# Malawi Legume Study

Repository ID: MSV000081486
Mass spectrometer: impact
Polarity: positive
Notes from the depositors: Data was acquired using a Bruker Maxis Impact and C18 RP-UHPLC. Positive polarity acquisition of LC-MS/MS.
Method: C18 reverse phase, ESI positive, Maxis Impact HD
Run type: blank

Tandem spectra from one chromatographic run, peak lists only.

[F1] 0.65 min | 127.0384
(79.986, 5)  (81.035, 12)  (84.959, 37)  (102.967, 4)  (120.983, 7)  (124.019, 5)  (127.037, 100)

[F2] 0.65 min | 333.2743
(85.099, 6)  (140.989, 5)  (149.060, 100)  (150.062, 10)  (151.064, 6)  (239.230, 6)  (264.907, 8)  (272.250, 8)  (331.216, 13)  (331.254, 18)

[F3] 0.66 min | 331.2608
(105.034, 11)  (149.058, 100)  (208.200, 5)  (237.223, 6)  (257.261, 6)  (285.272, 5)  (303.183, 16)  (312.282, 6)  (329.755, 7)  (331.263, 24)

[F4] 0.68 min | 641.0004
(225.922, 33)  (269.937, 49)  (337.117, 58)  (350.153, 26)  (434.819, 28)  (490.532, 31)  (512.121, 26)  (540.008, 25)  (602.025, 43)  (641.007, 100)

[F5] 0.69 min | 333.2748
(105.033, 14)  (149.060, 100)  (150.008, 5)  (150.060, 12)  (202.125, 5)  (238.165, 5)  (250.079, 5)  (303.189, 13)  (331.215, 7)  (331.258, 35)

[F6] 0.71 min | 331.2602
(77.040, 9)  (105.035, 16)  (149.058, 100)  (150.059, 8)  (151.063, 15)  (239.249, 8)  (255.090, 8)  (312.298, 11)  (321.192, 8)  (331.258, 29)

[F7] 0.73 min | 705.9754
(322.049, 6)  (332.221, 6)  (393.251, 12)  (582.009, 13)  (602.007, 11)  (643.873, 6)  (644.007, 100)  (645.010, 15)  (685.988, 8)  (705.983, 24)

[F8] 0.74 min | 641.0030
(287.948, 20)  (383.201, 20)  (388.923, 26)  (390.114, 22)  (405.818, 25)  (427.029, 28)  (520.026, 21)  (602.018, 96)  (603.018, 28)  (641.006, 100)

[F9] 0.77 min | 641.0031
(193.002, 19)  (299.193, 20)  (309.970, 29)  (313.209, 19)  (331.208, 24)  (332.925, 19)  (337.204, 19)  (408.056, 21)  (602.020, 32)  (641.000, 100)

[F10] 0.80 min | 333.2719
(105.034, 5)  (117.050, 5)  (149.060, 100)  (150.063, 14)  (176.107, 5)  (263.030, 5)  (315.116, 7)  (321.194, 5)  (331.222, 5)  (331.262, 5)

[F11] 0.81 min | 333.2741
(97.103, 4)  (105.031, 14)  (135.120, 5)  (149.059, 100)  (150.065, 10)  (239.043, 5)  (259.208, 5)  (304.297, 4)  (313.267, 5)  (331.258, 29)

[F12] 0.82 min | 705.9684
(316.990, 11)  (337.204, 21)  (337.949, 9)  (421.217, 9)  (582.005, 16)  (602.034, 28)  (640.991, 12)  (644.008, 100)  (645.021, 34)  (656.941, 9)

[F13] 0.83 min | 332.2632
(105.031, 7)  (149.016, 13)  (149.061, 100)  (150.063, 9)  (161.134, 7)  (179.018, 7)  (187.933, 7)  (189.145, 9)  (193.073, 7)  (323.224, 8)

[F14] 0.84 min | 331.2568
(97.104, 4)  (105.032, 12)  (109.063, 4)  (149.025, 4)  (149.059, 100)  (150.061, 8)  (266.257, 5)  (296.927, 5)  (308.766, 5)  (313.207, 4)

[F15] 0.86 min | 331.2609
(149.060, 100)  (167.025, 6)  (218.042, 6)  (245.881, 5)  (247.252, 5)  (297.075, 7)  (303.185, 8)  (303.232, 7)  (329.258, 13)  (331.260, 23)

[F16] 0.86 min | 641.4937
(283.155, 90)  (289.026, 77)  (327.923, 100)  (332.943, 95)  (339.207, 80)  (537.851, 77)  (570.539, 87)  (582.009, 77)  (602.045, 98)  (641.502, 80)

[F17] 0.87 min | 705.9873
(244.048, 6)  (266.229, 9)  (421.230, 7)  (439.242, 6)  (602.014, 15)  (603.019, 8)  (644.010, 100)  (644.206, 7)  (644.426, 9)  (645.008, 21)

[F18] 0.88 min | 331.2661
(105.033, 10)  (109.106, 8)  (149.058, 100)  (150.060, 17)  (177.857, 7)  (185.020, 10)  (192.135, 7)  (215.026, 7)  (220.209, 8)  (331.263, 39)

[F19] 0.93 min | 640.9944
(207.989, 33)  (267.944, 33)  (287.977, 33)  (299.989, 43)  (307.193, 33)  (359.248, 37)  (461.810, 35)  (517.991, 38)  (602.033, 70)  (640.999, 100)

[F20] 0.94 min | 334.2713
(123.116, 7)  (149.059, 100)  (150.064, 11)  (195.908, 7)  (209.067, 6)  (249.892, 8)  (303.155, 6)  (332.169, 6)  (332.255, 9)  (334.275, 10)

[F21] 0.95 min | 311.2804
(81.069, 72)  (97.103, 37)  (109.099, 37)  (111.115, 51)  (135.115, 56)  (149.132, 57)  (245.227, 60)  (247.238, 81)  (263.237, 71)  (265.255, 100)

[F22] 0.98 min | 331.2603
(85.101, 7)  (136.007, 9)  (149.059, 100)  (183.953, 8)  (285.171, 8)  (303.186, 15)  (313.266, 12)  (320.141, 7)  (329.270, 7)  (331.264, 32)

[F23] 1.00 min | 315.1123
(83.086, 5)  (105.034, 10)  (149.059, 100)  (150.058, 13)  (279.227, 5)  (285.266, 5)  (286.280, 4)  (303.183, 13)  (313.205, 5)  (313.309, 7)

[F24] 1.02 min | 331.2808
(149.059, 100)  (150.063, 11)  (255.228, 7)  (269.088, 11)  (284.865, 7)  (289.340, 10)  (298.215, 9)  (303.185, 15)  (319.031, 9)  (329.191, 10)

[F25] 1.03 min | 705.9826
(149.061, 9)  (249.927, 9)  (579.035, 12)  (602.038, 11)  (621.991, 10)  (622.056, 11)  (644.010, 100)  (645.009, 13)  (659.485, 8)  (705.983, 35)

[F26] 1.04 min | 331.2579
(81.075, 8)  (103.924, 9)  (149.059, 100)  (150.063, 30)  (187.935, 8)  (293.210, 9)  (316.206, 7)  (320.898, 8)  (329.199, 10)  (331.260, 50)

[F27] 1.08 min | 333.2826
(105.034, 13)  (149.039, 9)  (149.059, 100)  (150.060, 22)  (186.919, 7)  (246.916, 7)  (330.982, 10)  (331.227, 14)  (331.265, 24)  (333.282, 16)

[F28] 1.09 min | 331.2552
(109.104, 10)  (149.029, 9)  (149.058, 100)  (176.008, 12)  (177.014, 9)  (201.180, 12)  (257.242, 8)  (269.224, 8)  (288.878, 10)  (289.965, 9)

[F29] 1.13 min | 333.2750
(107.051, 7)  (111.120, 8)  (149.060, 100)  (150.066, 19)  (254.158, 7)  (286.968, 6)  (308.973, 7)  (316.929, 8)  (331.263, 19)  (333.278, 30)

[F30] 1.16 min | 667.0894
(246.918, 6)  (266.921, 6)  (331.929, 8)  (412.030, 7)  (457.978, 7)  (475.998, 12)  (558.028, 8)  (622.027, 100)  (623.036, 12)  (624.032, 6)

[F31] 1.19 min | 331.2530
(149.060, 100)  (150.062, 16)  (164.036, 8)  (166.039, 12)  (172.952, 9)  (178.062, 9)  (209.037, 9)  (303.186, 20)  (304.190, 8)  (313.269, 8)

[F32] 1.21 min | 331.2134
(77.040, 11)  (148.049, 7)  (149.061, 100)  (150.062, 6)  (192.123, 8)  (250.070, 6)  (251.060, 6)  (261.928, 7)  (264.012, 7)  (303.191, 6)

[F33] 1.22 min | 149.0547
(84.958, 6)  (86.016, 6)  (98.997, 6)  (105.036, 17)  (106.037, 7)  (130.052, 9)  (130.087, 13)  (130.962, 6)  (149.059, 100)

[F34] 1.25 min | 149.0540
(88.954, 40)  (105.030, 100)  (123.070, 23)  (127.000, 21)  (130.006, 28)  (130.088, 53)  (131.009, 22)  (139.985, 19)

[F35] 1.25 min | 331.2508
(149.060, 100)  (149.108, 8)  (150.055, 8)  (180.112, 14)  (189.046, 12)  (202.136, 10)  (274.132, 11)  (303.183, 13)  (311.191, 12)  (329.233, 9)

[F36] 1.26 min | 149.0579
(105.032, 20)  (107.051, 7)  (122.020, 5)  (127.028, 10)  (130.965, 6)  (132.001, 6)  (134.996, 8)  (140.948, 5)  (149.061, 100)

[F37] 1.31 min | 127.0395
(84.045, 6)  (84.959, 83)  (102.972, 15)  (108.025, 3)  (108.043, 13)  (120.981, 12)  (127.040, 100)

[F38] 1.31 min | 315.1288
(105.023, 10)  (125.097, 5)  (149.031, 10)  (149.060, 100)  (150.061, 18)  (213.252, 5)  (263.087, 7)  (285.273, 8)  (295.182, 8)  (303.181, 11)

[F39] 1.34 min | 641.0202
(269.076, 23)  (329.240, 23)  (331.218, 27)  (391.967, 25)  (477.982, 25)  (517.989, 22)  (535.234, 23)  (542.005, 28)  (602.026, 100)  (602.097, 26)

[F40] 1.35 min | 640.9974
(233.085, 28)  (239.948, 39)  (268.163, 20)  (286.874, 25)  (288.924, 22)  (329.969, 25)  (601.950, 25)  (602.022, 60)  (623.063, 21)  (641.007, 100)

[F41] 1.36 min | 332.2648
(99.119, 5)  (105.034, 10)  (149.059, 100)  (150.066, 8)  (151.100, 5)  (239.205, 5)  (260.040, 5)  (285.073, 10)  (311.191, 8)  (317.020, 5)

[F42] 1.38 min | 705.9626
(219.014, 7)  (317.079, 8)  (335.978, 8)  (351.926, 7)  (562.015, 8)  (602.022, 29)  (622.026, 11)  (644.011, 100)  (644.977, 8)  (645.017, 22)

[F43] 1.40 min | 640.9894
(171.955, 31)  (280.079, 31)  (331.218, 40)  (346.979, 32)  (371.651, 37)  (467.145, 31)  (539.882, 30)  (569.024, 31)  (582.045, 31)  (602.031, 100)

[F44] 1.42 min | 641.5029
(185.955, 22)  (247.089, 27)  (282.082, 20)  (287.976, 23)  (333.944, 24)  (339.223, 26)  (376.120, 21)  (562.002, 21)  (582.014, 23)  (602.021, 100)

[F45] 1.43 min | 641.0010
(227.924, 15)  (313.187, 12)  (331.233, 12)  (333.274, 16)  (455.994, 17)  (469.939, 12)  (539.994, 11)  (541.997, 17)  (602.017, 73)  (641.008, 100)

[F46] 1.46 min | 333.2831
(149.060, 100)  (150.064, 13)  (152.080, 9)  (273.179, 8)  (313.205, 8)  (316.170, 8)  (331.175, 8)  (331.218, 8)  (331.263, 8)  (333.281, 28)

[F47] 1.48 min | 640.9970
(153.828, 16)  (298.715, 21)  (331.221, 21)  (333.276, 46)  (337.102, 16)  (372.268, 18)  (400.262, 16)  (582.027, 47)  (602.033, 67)  (641.001, 100)

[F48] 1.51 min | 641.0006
(149.061, 24)  (254.923, 36)  (373.961, 25)  (391.428, 27)  (458.048, 25)  (562.014, 37)  (581.302, 24)  (602.017, 100)  (617.959, 24)  (641.009, 80)

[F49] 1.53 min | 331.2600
(148.894, 6)  (149.058, 100)  (150.059, 14)  (169.184, 7)  (218.961, 6)  (231.005, 7)  (246.976, 9)  (267.171, 6)  (307.208, 7)  (331.258, 21)

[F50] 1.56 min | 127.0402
(84.041, 7)  (84.958, 24)  (97.035, 6)  (127.038, 100)

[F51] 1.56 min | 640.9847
(191.962, 28)  (248.972, 27)  (252.929, 36)  (309.712, 31)  (417.045, 30)  (521.991, 31)  (540.023, 32)  (562.976, 30)  (581.890, 28)  (602.021, 100)

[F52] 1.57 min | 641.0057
(244.925, 23)  (290.958, 15)  (298.953, 14)  (309.953, 16)  (331.059, 15)  (455.992, 14)  (601.980, 24)  (602.021, 44)  (637.952, 17)  (641.002, 100)

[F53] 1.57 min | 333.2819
(77.040, 8)  (105.030, 9)  (149.058, 100)  (150.065, 10)  (165.026, 8)  (303.171, 9)  (318.201, 11)  (325.057, 11)  (331.211, 18)  (331.266, 8)

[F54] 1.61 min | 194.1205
(102.970, 7)  (133.995, 7)  (135.047, 44)  (170.976, 10)  (175.992, 7)  (178.110, 9)  (194.117, 100)

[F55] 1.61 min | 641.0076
(307.022, 14)  (339.194, 12)  (351.958, 15)  (388.426, 13)  (503.182, 14)  (522.001, 16)  (542.016, 14)  (582.023, 16)  (602.023, 57)  (641.005, 100)

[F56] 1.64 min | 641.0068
(225.987, 12)  (322.989, 13)  (334.280, 18)  (519.010, 17)  (542.014, 22)  (561.990, 17)  (572.419, 14)  (582.026, 13)  (602.027, 60)  (641.004, 100)

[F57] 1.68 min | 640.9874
(244.936, 46)  (247.927, 25)  (285.924, 27)  (303.122, 35)  (329.963, 27)  (351.970, 27)  (455.988, 31)  (602.023, 100)  (617.942, 38)  (622.039, 27)

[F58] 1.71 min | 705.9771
(189.016, 7)  (337.197, 14)  (398.249, 7)  (409.059, 7)  (456.921, 7)  (499.535, 8)  (640.545, 8)  (644.011, 100)  (645.012, 12)  (705.980, 37)

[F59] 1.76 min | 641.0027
(225.932, 18)  (271.982, 13)  (358.012, 13)  (451.500, 13)  (476.511, 15)  (486.140, 14)  (540.036, 13)  (562.018, 13)  (602.024, 41)  (640.997, 100)

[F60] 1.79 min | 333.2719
(93.075, 7)  (105.034, 15)  (133.086, 7)  (149.059, 100)  (151.094, 7)  (183.129, 8)  (198.938, 10)  (248.996, 8)  (313.132, 8)  (331.262, 11)

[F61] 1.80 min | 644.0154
(297.003, 2)  (333.273, 3)  (434.823, 2)  (462.731, 2)  (547.576, 2)  (582.012, 2)  (602.034, 3)  (641.011, 10)  (641.503, 4)  (644.010, 100)

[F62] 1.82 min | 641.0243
(146.932, 17)  (205.988, 18)  (253.902, 18)  (270.922, 22)  (287.945, 22)  (562.009, 21)  (579.963, 21)  (602.019, 100)  (637.972, 21)  (638.964, 20)

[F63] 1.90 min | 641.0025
(213.964, 19)  (287.981, 25)  (315.116, 31)  (333.286, 34)  (355.834, 24)  (477.997, 20)  (499.406, 21)  (582.036, 24)  (602.022, 100)  (641.005, 69)

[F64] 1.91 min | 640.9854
(215.897, 22)  (233.038, 18)  (252.086, 19)  (303.179, 19)  (333.279, 23)  (350.966, 18)  (457.969, 20)  (589.750, 19)  (602.023, 100)  (603.606, 18)

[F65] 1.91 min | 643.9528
(247.938, 21)  (260.170, 11)  (288.938, 13)  (464.136, 12)  (504.433, 13)  (562.015, 12)  (582.032, 14)  (602.029, 51)  (641.003, 100)  (641.496, 28)

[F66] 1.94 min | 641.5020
(245.931, 13)  (261.221, 13)  (291.940, 13)  (332.277, 14)  (359.256, 14)  (372.224, 14)  (415.986, 14)  (540.033, 14)  (602.023, 100)  (617.978, 20)

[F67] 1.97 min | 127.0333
(84.960, 100)  (102.972, 36)  (110.062, 15)

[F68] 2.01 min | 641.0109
(177.014, 14)  (183.953, 10)  (207.017, 11)  (244.934, 12)  (278.053, 14)  (387.232, 11)  (486.652, 13)  (602.018, 54)  (618.974, 12)  (641.006, 100)

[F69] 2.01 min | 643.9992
(269.938, 21)  (285.957, 18)  (289.908, 20)  (419.985, 17)  (540.010, 18)  (602.024, 92)  (603.013, 20)  (637.972, 23)  (641.002, 100)  (641.516, 24)

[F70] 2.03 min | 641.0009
(229.011, 16)  (356.911, 17)  (463.084, 21)  (487.578, 26)  (518.010, 25)  (542.005, 27)  (575.002, 19)  (602.024, 43)  (603.048, 23)  (641.005, 100)

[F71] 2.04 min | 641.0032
(238.992, 26)  (324.932, 15)  (430.222, 15)  (445.923, 16)  (542.014, 16)  (582.009, 19)  (602.022, 66)  (603.961, 16)  (619.944, 16)  (641.001, 100)

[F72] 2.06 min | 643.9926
(270.011, 11)  (333.278, 16)  (475.945, 12)  (562.009, 14)  (602.014, 18)  (603.014, 19)  (627.236, 12)  (641.006, 100)  (641.513, 20)  (642.022, 16)

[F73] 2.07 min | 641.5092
(204.970, 38)  (263.076, 30)  (265.295, 30)  (297.974, 28)  (333.271, 28)  (355.038, 33)  (519.997, 29)  (541.701, 35)  (542.001, 30)  (602.025, 100)

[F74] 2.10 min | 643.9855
(286.068, 18)  (393.992, 22)  (439.968, 18)  (546.958, 21)  (562.018, 36)  (582.008, 26)  (602.022, 100)  (640.998, 71)  (641.511, 32)  (642.006, 68)

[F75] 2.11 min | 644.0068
(303.177, 2)  (331.214, 2)  (582.006, 2)  (590.949, 2)  (602.016, 5)  (639.985, 2)  (641.006, 15)  (641.522, 3)  (641.960, 2)  (644.012, 100)

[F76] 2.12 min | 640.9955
(157.028, 27)  (183.155, 38)  (304.898, 30)  (336.223, 26)  (408.179, 28)  (427.924, 34)  (582.012, 78)  (602.018, 100)  (617.973, 32)  (641.003, 100)

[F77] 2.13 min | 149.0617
(105.032, 10)  (106.037, 4)  (122.019, 4)  (132.027, 6)  (135.115, 6)  (149.058, 100)

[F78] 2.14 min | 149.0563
(78.996, 5)  (85.052, 4)  (97.009, 4)  (105.026, 17)  (130.085, 4)  (132.001, 5)  (138.985, 4)  (143.000, 6)  (149.059, 100)

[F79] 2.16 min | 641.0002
(313.205, 11)  (333.275, 13)  (339.918, 11)  (361.101, 12)  (431.880, 11)  (552.422, 12)  (582.010, 11)  (602.001, 12)  (603.025, 11)  (641.000, 100)

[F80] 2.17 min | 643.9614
(135.009, 11)  (279.018, 9)  (347.129, 10)  (457.016, 12)  (457.488, 10)  (563.357, 9)  (597.592, 12)  (602.023, 46)  (641.000, 100)  (641.506, 42)

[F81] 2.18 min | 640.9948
(256.944, 15)  (355.204, 12)  (538.007, 15)  (547.102, 15)  (561.993, 12)  (582.015, 14)  (602.025, 27)  (603.032, 15)  (619.968, 12)  (640.999, 100)

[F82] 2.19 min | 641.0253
(145.009, 25)  (185.949, 26)  (285.964, 22)  (360.201, 25)  (409.491, 28)  (445.905, 24)  (519.111, 30)  (601.958, 23)  (602.014, 100)  (617.982, 23)

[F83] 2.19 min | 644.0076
(217.036, 4)  (249.933, 4)  (289.952, 5)  (473.082, 5)  (539.974, 4)  (562.015, 5)  (602.026, 14)  (637.985, 9)  (641.006, 19)  (644.011, 100)

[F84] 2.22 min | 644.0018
(103.988, 2)  (562.024, 4)  (563.003, 3)  (578.078, 3)  (602.015, 16)  (603.026, 2)  (622.050, 2)  (641.004, 27)  (641.519, 3)  (644.009, 100)

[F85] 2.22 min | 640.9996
(125.992, 24)  (144.997, 22)  (235.018, 20)  (326.768, 21)  (542.023, 20)  (562.004, 27)  (567.576, 20)  (602.017, 40)  (604.033, 33)  (641.002, 100)

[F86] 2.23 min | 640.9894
(286.198, 13)  (311.951, 12)  (316.023, 13)  (393.990, 13)  (412.211, 12)  (540.014, 12)  (547.646, 13)  (581.989, 15)  (602.022, 41)  (640.994, 100)

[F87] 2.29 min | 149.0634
(99.004, 5)  (105.033, 14)  (109.063, 4)  (112.072, 6)  (131.967, 5)  (132.001, 4)  (133.083, 6)  (149.061, 100)

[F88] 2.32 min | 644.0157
(350.957, 2)  (497.498, 2)  (502.751, 2)  (582.025, 2)  (602.020, 5)  (641.000, 10)  (641.503, 5)  (642.002, 2)  (642.515, 2)  (644.011, 100)

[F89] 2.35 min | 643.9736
(252.904, 18)  (291.918, 24)  (549.174, 19)  (602.024, 64)  (603.041, 20)  (604.028, 22)  (622.033, 24)  (622.088, 20)  (640.991, 100)  (641.523, 52)

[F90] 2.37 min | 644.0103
(317.998, 4)  (332.021, 3)  (371.968, 4)  (518.004, 4)  (541.999, 3)  (602.021, 12)  (603.022, 7)  (637.981, 5)  (640.997, 20)  (644.008, 100)

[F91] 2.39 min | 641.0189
(167.018, 12)  (289.957, 17)  (337.211, 13)  (343.252, 13)  (393.970, 12)  (417.973, 15)  (538.013, 15)  (540.002, 14)  (542.010, 14)  (602.021, 100)

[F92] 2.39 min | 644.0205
(126.030, 18)  (245.932, 15)  (328.006, 16)  (373.924, 17)  (582.020, 22)  (591.288, 17)  (602.028, 100)  (641.003, 69)  (641.439, 17)  (641.507, 19)

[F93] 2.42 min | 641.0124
(286.949, 15)  (307.960, 18)  (331.219, 25)  (348.109, 17)  (393.967, 19)  (439.103, 14)  (542.003, 16)  (556.182, 17)  (602.019, 100)  (631.514, 15)

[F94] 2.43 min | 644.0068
(319.017, 2)  (331.222, 3)  (419.406, 2)  (465.152, 3)  (507.705, 2)  (602.022, 13)  (641.001, 17)  (641.510, 8)  (641.997, 2)  (644.009, 100)

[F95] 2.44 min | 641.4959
(207.096, 33)  (337.207, 53)  (369.951, 34)  (411.933, 37)  (451.071, 45)  (518.004, 51)  (530.845, 42)  (601.978, 46)  (602.018, 100)  (603.030, 36)

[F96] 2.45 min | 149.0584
(84.041, 7)  (93.031, 6)  (102.054, 8)  (105.032, 13)  (107.024, 7)  (122.098, 5)  (126.989, 8)  (132.004, 8)  (149.059, 100)

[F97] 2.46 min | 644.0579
(260.947, 25)  (333.200, 27)  (443.702, 27)  (455.986, 25)  (552.719, 26)  (602.027, 100)  (640.963, 51)  (641.008, 96)  (641.389, 26)  (641.504, 25)

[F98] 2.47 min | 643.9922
(342.161, 8)  (395.977, 8)  (529.860, 13)  (597.955, 9)  (602.027, 52)  (603.027, 7)  (621.979, 9)  (622.039, 9)  (641.003, 100)  (641.973, 9)

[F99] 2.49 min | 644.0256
(142.989, 22)  (421.050, 19)  (453.666, 24)  (517.992, 20)  (539.992, 18)  (602.026, 69)  (630.985, 23)  (641.001, 100)  (641.508, 37)  (641.645, 20)

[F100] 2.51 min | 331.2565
(120.067, 9)  (149.059, 100)  (150.063, 15)  (234.913, 11)  (236.929, 9)  (247.113, 13)  (248.252, 15)  (299.222, 15)  (308.752, 9)  (313.322, 12)

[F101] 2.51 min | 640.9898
(321.231, 30)  (367.048, 32)  (437.959, 33)  (517.995, 36)  (532.671, 49)  (602.023, 100)  (603.022, 67)  (617.958, 31)  (622.013, 36)  (637.982, 44)

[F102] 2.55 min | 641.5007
(120.995, 26)  (318.995, 28)  (405.092, 25)  (435.532, 25)  (496.595, 26)  (519.008, 28)  (602.023, 100)  (622.009, 25)  (628.895, 33)  (641.507, 34)

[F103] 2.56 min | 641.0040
(125.995, 23)  (223.929, 18)  (329.924, 20)  (443.921, 23)  (455.992, 27)  (498.864, 19)  (539.976, 23)  (601.911, 20)  (602.026, 100)  (640.999, 64)

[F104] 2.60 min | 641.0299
(246.918, 33)  (333.272, 37)  (349.009, 32)  (373.962, 37)  (465.007, 32)  (522.001, 39)  (522.989, 36)  (602.023, 100)  (603.032, 73)  (622.031, 30)

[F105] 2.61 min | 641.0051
(246.915, 17)  (277.076, 11)  (278.972, 14)  (540.000, 17)  (582.007, 13)  (584.391, 12)  (602.016, 62)  (622.041, 22)  (626.265, 12)  (641.003, 100)

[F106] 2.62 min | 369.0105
(144.115, 45)  (192.128, 41)  (216.908, 41)  (247.933, 49)  (317.206, 46)  (330.082, 51)  (340.200, 48)  (348.002, 72)  (349.010, 100)  (360.019, 56)

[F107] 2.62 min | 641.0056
(285.943, 11)  (333.979, 11)  (346.867, 13)  (400.834, 12)  (407.151, 11)  (443.148, 12)  (538.014, 17)  (602.011, 35)  (621.753, 11)  (641.003, 100)

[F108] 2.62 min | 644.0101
(304.942, 3)  (475.989, 5)  (582.016, 4)  (583.932, 4)  (602.027, 15)  (604.021, 3)  (640.999, 17)  (641.091, 4)  (641.500, 17)  (644.013, 100)

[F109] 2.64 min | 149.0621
(78.995, 68)  (91.049, 68)  (105.031, 56)  (122.068, 68)  (123.080, 56)  (139.041, 100)

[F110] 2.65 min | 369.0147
(247.932, 96)  (252.965, 47)  (265.946, 47)  (339.672, 49)  (348.003, 70)  (349.018, 67)  (350.005, 51)  (358.006, 53)  (358.025, 62)  (360.005, 100)

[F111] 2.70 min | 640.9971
(165.948, 14)  (226.950, 20)  (288.926, 18)  (333.277, 22)  (352.886, 19)  (498.006, 18)  (518.012, 24)  (601.412, 16)  (602.021, 73)  (641.000, 100)

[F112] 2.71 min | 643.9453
(235.993, 14)  (246.922, 15)  (562.002, 18)  (581.051, 19)  (601.984, 23)  (602.023, 59)  (622.032, 17)  (637.987, 20)  (640.998, 100)  (641.502, 47)

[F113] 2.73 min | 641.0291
(250.982, 36)  (268.975, 38)  (296.192, 36)  (323.394, 37)  (334.964, 36)  (341.197, 38)  (562.007, 52)  (582.025, 49)  (602.029, 100)  (603.028, 64)

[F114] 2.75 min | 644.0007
(331.211, 14)  (336.106, 11)  (415.974, 12)  (429.949, 12)  (602.021, 31)  (637.982, 11)  (641.005, 100)  (641.505, 24)  (642.015, 12)  (642.331, 17)

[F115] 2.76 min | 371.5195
(185.944, 41)  (212.911, 40)  (222.965, 35)  (254.924, 32)  (271.931, 65)  (328.996, 39)  (335.954, 30)  (347.293, 30)  (349.007, 100)  (353.962, 36)

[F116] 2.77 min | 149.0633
(97.992, 4)  (105.033, 20)  (107.051, 3)  (108.989, 6)  (111.025, 5)  (130.084, 5)  (132.004, 3)  (149.060, 100)

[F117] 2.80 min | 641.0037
(245.110, 30)  (290.927, 62)  (312.964, 28)  (329.965, 37)  (518.006, 36)  (542.002, 55)  (602.026, 100)  (603.022, 41)  (603.051, 35)  (641.003, 68)

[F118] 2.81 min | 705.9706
(279.155, 9)  (318.907, 10)  (538.034, 19)  (553.397, 9)  (558.194, 9)  (643.853, 9)  (644.009, 100)  (644.991, 12)  (703.052, 9)  (705.979, 33)
